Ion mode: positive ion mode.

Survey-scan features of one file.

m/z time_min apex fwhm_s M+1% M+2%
391.287 10.24 1.3e1 17 - -
155.979 10.24 1.0e1 10 - -
298.082 10.24 7.1e0 8 - -
137.971 10.25 2.9e1 10 - -
376.319 10.25 8.1e0 10 - -
121.101 10.29 7.1e0 10 - -
108.913 10.29 7.1e0 9 - -
142.996 10.30 2.0e1 13 - -
108.519 10.32 1.2e1 11 - -
101.072 10.32 1.0e1 10 - -
102.507 10.34 1.3e1 5 - -
153.965 10.34 1.0e1 12 - -
241.895 10.36 1.4e1 13 - -
130.970 10.36 1.3e1 6 - -
128.955 10.36 1.2e1 36 - -
114.970 10.36 1.1e1 6 - -
245.884 10.36 1.1e1 22 - -
291.889 10.36 1.0e1 9 - -
484.761 10.36 3.0e0 8 - -
140.955 10.37 2.4e1 4 - -
103.964 10.37 1.1e1 9 - -
128.041 10.37 8.1e0 8 - -
178.994 10.41 1.7e1 30 - -
108.964 10.42 1.2e1 17 - -
285.919 10.42 5.4e0 10 - -
267.899 10.44 1.8e1 9 - -
112.957 10.46 1.2e1 17 - -
110.979 10.46 8.1e0 11 - -
313.908 10.46 8.1e0 20 - -
146.956 10.46 7.7e0 9 - -
100.962 10.47 2.5e1 19 - -
135.974 10.47 2.2e1 21 - -
101.075 10.47 1.4e1 11 - -
267.903 10.47 1.1e1 14 - -
130.970 10.47 1.0e1 19 - -
297.086 10.49 1.0e1 7 - -
289.853 10.49 5.1e0 10 - -
298.086 10.49 4.1e0 7 - -
100.580 10.49 3.0e0 14 - -
182.965 10.51 2.5e1 29 - -
189.930 10.51 1.5e1 8 - -
116.973 10.51 1.1e1 8 - -
147.960 10.51 7.1e0 7 - -
140.954 10.53 2.9e1 28 - -
154.968 10.53 2.5e1 17 - -
102.509 10.53 1.6e1 17 - -
126.972 10.53 1.2e1 3 - -
147.941 10.53 1.1e1 7 - -
113.019 10.53 1.1e1 7 - -
281.062 10.53 7.1e0 13 - -
142.995 10.54 2.3e1 4 - -
245.892 10.54 1.6e1 14 - -
178.987 10.54 1.5e1 8 - -
477.289 10.54 1.2e1 9 - -
103.965 10.54 7.0e0 5 - -
354.289 10.56 1.9e1 5 - -
102.014 10.56 7.1e0 6 - -
188.987 10.56 4.1e0 9 - -
156.986 10.58 2.2e1 5 - -
155.972 10.58 7.8e0 16 - -
114.073 10.58 5.1e0 8 - -
306.894 10.59 6.1e0 7 - -
149.027 10.59 5.1e0 6 - -
444.878 10.59 5.1e0 10 - -
184.929 10.61 2.0e1 23 - -
118.964 10.61 9.1e0 11 - -
241.887 10.63 1.6e1 15 - -
161.974 10.63 7.1e0 11 - -
109.515 10.64 5.1e0 32 - -
121.959 10.64 4.1e0 9 - -
281.053 10.66 1.6e1 6 - -
189.935 10.66 1.0e1 15 - -
153.127 10.66 7.1e0 7 - -
452.255 10.66 7.1e0 7 - -
124.965 10.68 1.0e1 8 - -
116.966 10.70 1.3e1 10 - -
125.969 10.73 2.6e1 30 - -
111.522 10.73 2.3e1 6 - -
142.991 10.73 2.3e1 9 - -
185.932 10.73 1.8e1 15 - -
114.970 10.73 1.3e1 5 - -
113.015 10.73 1.1e1 4 - -
250.866 10.73 1.0e1 13 - -
112.519 10.73 1.0e1 8 - -
125.965 10.75 2.1e1 19 - -
297.084 10.75 1.9e1 8 - -
156.964 10.76 4.5e0 10 - -
226.877 10.76 4.1e0 12 - -
183.970 10.76 4.1e0 13 - -
154.972 10.78 2.4e1 19 - -
181.927 10.78 1.3e1 7 - -
259.859 10.78 6.1e0 8 - -
102.009 10.78 4.1e0 6 - -
101.076 10.80 1.7e1 4 - -
112.964 10.80 1.6e1 19 - -
156.989 10.80 1.5e1 6 - -
252.872 10.80 1.1e1 12 - -
110.949 10.80 3.0e0 9 - -
284.916 10.81 8.1e0 9 - -
103.962 10.83 8.9e0 14 - -
